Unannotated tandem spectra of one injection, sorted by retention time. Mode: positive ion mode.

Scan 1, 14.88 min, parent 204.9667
HIGH (>30%): 150.014; 152.971; 160.025; 163.943; 183.034; 185.063; 186.954; 192.039; 195.882; 195.987; 200.921
MID (5-30%): 105.047; 114.972; 128.941; 131.974; 139.991; 141.959; 145.929; 146.963; 155.980; 165.017; 169.023; 171.135; 179.984; 181.956; 190.870; 191.991; 195.001; 195.911; 202.869

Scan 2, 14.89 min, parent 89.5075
HIGH (>30%): 87.004
LOW (<5%): 78.000; 86.006

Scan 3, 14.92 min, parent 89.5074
HIGH (>30%): 87.004
LOW (<5%): 77.998; 86.006

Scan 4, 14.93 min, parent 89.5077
HIGH (>30%): 87.004
LOW (<5%): 77.999; 86.008

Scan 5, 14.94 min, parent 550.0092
HIGH (>30%): 526.993
MID (5-30%): 115.961; 133.969; 354.818; 526.000; 527.496; 528.005; 536.999; 538.500
LOW (<5%): 175.991; 185.954; 190.863; 202.962; 226.886; 266.931; 267.005; 320.914; 321.928; 381.746; 387.286; 406.000; 433.953; 441.720; 451.948; 453.951; 476.666; 496.769; 497.186; 503.850; 519.027; 526.506; 526.909; 532.113; 537.501; 544.882; 545.947

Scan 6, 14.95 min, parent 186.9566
HIGH (>30%): 105.936; 117.981; 118.944; 128.950; 135.945; 146.962; 163.940; 181.954
MID (5-30%): 74.958; 90.948; 96.964; 97.970; 99.966; 107.950; 112.974; 113.963; 114.971; 116.965; 119.949; 119.976; 121.964; 128.912; 131.961; 135.926; 136.960; 139.987; 141.957; 143.936; 143.954; 147.964; 159.970; 161.947; 161.972; 164.997; 179.955; 181.929

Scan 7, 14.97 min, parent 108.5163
HIGH (>30%): 87.005; 96.009
MID (5-30%): 77.999; 86.008; 90.948; 95.011; 97.011; 99.014; 99.948; 105.015
LOW (<5%): 88.005; 97.951; 106.015

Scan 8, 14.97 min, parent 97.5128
HIGH (>30%): 87.004; 96.009
MID (5-30%): 86.008; 90.947
LOW (<5%): 85.947; 87.032; 88.002; 88.956; 90.070

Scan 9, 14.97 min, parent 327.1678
HIGH (>30%): 264.875; 271.096; 282.885
MID (5-30%): 128.062; 154.077; 155.085; 159.038; 165.071; 171.043; 187.043; 189.039; 191.876; 198.112; 198.883; 203.034; 208.882; 213.055; 226.896; 227.068; 239.070; 241.047; 242.050; 243.099; 246.859; 255.067; 262.876; 271.045; 274.875; 278.880; 280.884; 282.842; 284.886; 285.111; 297.042; 303.030; 305.736

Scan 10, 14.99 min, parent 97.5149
HIGH (>30%): 87.004; 96.010
MID (5-30%): 86.004; 90.948
LOW (<5%): 77.997; 81.940; 89.940; 91.951; 93.915

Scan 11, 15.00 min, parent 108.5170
HIGH (>30%): 87.005; 96.010
MID (5-30%): 77.998; 86.006; 90.950; 97.012; 99.015; 99.949
LOW (<5%): 88.005; 95.013; 105.013

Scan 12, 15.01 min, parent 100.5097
HIGH (>30%): 87.005; 96.010
MID (5-30%): 77.999; 90.948; 97.010
LOW (<5%): 88.006; 98.008

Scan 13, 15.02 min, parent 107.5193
HIGH (>30%): 87.005; 96.010
MID (5-30%): 86.008; 90.952; 95.012; 99.947; 105.015
LOW (<5%): 77.002; 77.999; 88.952; 90.876; 91.954; 93.017; 95.937; 97.952; 98.017; 102.864; 105.931; 106.017

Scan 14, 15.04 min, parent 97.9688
HIGH (>30%): 87.005; 96.010
MID (5-30%): 86.008; 90.947
LOW (<5%): 77.997; 95.011

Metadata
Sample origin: Citrus sinensis
Mass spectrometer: maXis 4G
Preparation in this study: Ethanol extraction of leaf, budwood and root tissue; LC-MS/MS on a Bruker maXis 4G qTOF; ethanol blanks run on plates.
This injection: health: Sick; setting: orchard grove; genotype: rootstock Swingle; material: Budwood; strain: Hamlin scion; extract: ethanol; disease rating: 3
Data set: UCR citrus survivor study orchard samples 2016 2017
